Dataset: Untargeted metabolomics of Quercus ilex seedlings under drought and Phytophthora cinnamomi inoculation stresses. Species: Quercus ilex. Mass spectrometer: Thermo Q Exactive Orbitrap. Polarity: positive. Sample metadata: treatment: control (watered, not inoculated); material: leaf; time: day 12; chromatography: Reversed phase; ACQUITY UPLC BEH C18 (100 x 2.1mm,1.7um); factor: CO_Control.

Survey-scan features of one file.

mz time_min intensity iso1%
158.964 12.82 2.0e7 -
87.080 12.83 7.4e7 -
202.113 12.85 1.5e7 -
87.080 12.87 7.6e7 -
84.960 12.91 3.8e7 -
155.068 12.97 1.4e7 -
84.960 12.99 4.8e7 -
133.034 12.99 1.4e8 13
87.080 12.99 6.2e7 -
125.986 13.01 2.2e7 -
84.960 13.02 7.1e7 -
173.029 13.02 1.3e7 4
101.008 13.03 1.9e7 -
135.032 13.05 2.8e7 -
84.960 13.06 9.0e7 1
149.012 13.08 6.0e8 3
134.996 13.08 3.7e7 -
125.986 13.08 3.4e7 -
120.979 13.08 2.0e7 3
144.981 13.08 1.6e7 -
153.005 13.08 1.5e7 4
87.080 13.09 8.2e7 -
117.989 13.10 1.3e7 -
103.006 13.10 3.1e7 -
116.986 13.12 5.5e8 -
84.960 13.12 9.9e7 -
158.012 13.13 4.1e7 5
181.038 13.13 3.8e7 5
177.007 13.13 2.3e7 -
175.985 13.14 2.0e7 -
166.985 13.14 1.8e7 4
125.986 13.15 3.2e7 -
98.984 13.16 2.5e7 -
153.070 13.16 1.9e7 -
172.979 13.18 8.9e7 2
176.974 13.18 3.3e7 2
98.984 13.18 3.1e7 -
181.979 13.18 1.3e7 -
84.960 13.19 8.5e7 -
87.080 13.19 9.5e7 6
101.096 13.19 4.6e7 -
140.952 13.19 3.1e7 -
168.957 13.19 2.1e7 2
142.949 13.19 1.7e7 -
75.044 13.19 1.4e7 -
200.983 13.21 4.7e7 2
216.999 13.24 3.8e7 4
164.984 13.24 2.6e7 4
249.025 13.24 2.0e7 6
98.984 13.26 7.6e7 -
139.054 13.30 1.3e7 -
151.005 13.33 1.8e7 -
131.010 13.33 1.4e7 -
98.984 13.34 8.9e7 -
125.039 13.34 1.4e7 2
163.976 13.37 5.1e7 -
118.979 13.37 3.1e7 -
98.984 13.38 8.9e7 -
173.029 13.38 3.1e7 4
196.003 13.38 2.7e7 4
163.976 13.40 5.6e7 -
98.984 13.43 8.6e7 -
163.976 13.45 6.2e7 3
163.976 13.48 6.1e7 2
98.984 13.52 7.1e7 -
98.984 13.58 7.2e7 -
98.984 13.59 7.4e7 -
163.976 13.59 5.5e7 -
98.984 13.60 7.0e7 -
98.984 13.70 6.7e7 -
98.984 13.76 6.9e7 -
98.984 13.85 6.7e7 -
163.976 13.85 3.9e7 -
163.976 13.88 3.6e7 -
98.984 13.90 6.7e7 -
98.984 13.99 6.7e7 -
98.984 14.07 6.6e7 -
163.976 14.15 2.6e7 -
98.984 14.16 6.4e7 -
163.976 14.18 2.5e7 -
98.984 14.19 6.0e7 -
98.984 14.28 5.9e7 -
163.976 14.30 2.1e7 -
163.976 14.39 2.0e7 -
163.976 14.44 2.0e7 -
172.977 14.61 1.6e7 -
163.976 14.69 2.0e7 -
98.984 14.73 4.4e7 -
163.976 14.73 2.1e7 -
98.984 14.89 4.1e7 -
98.984 14.91 4.5e7 -
163.976 14.91 2.0e7 -
98.984 14.97 4.3e7 -
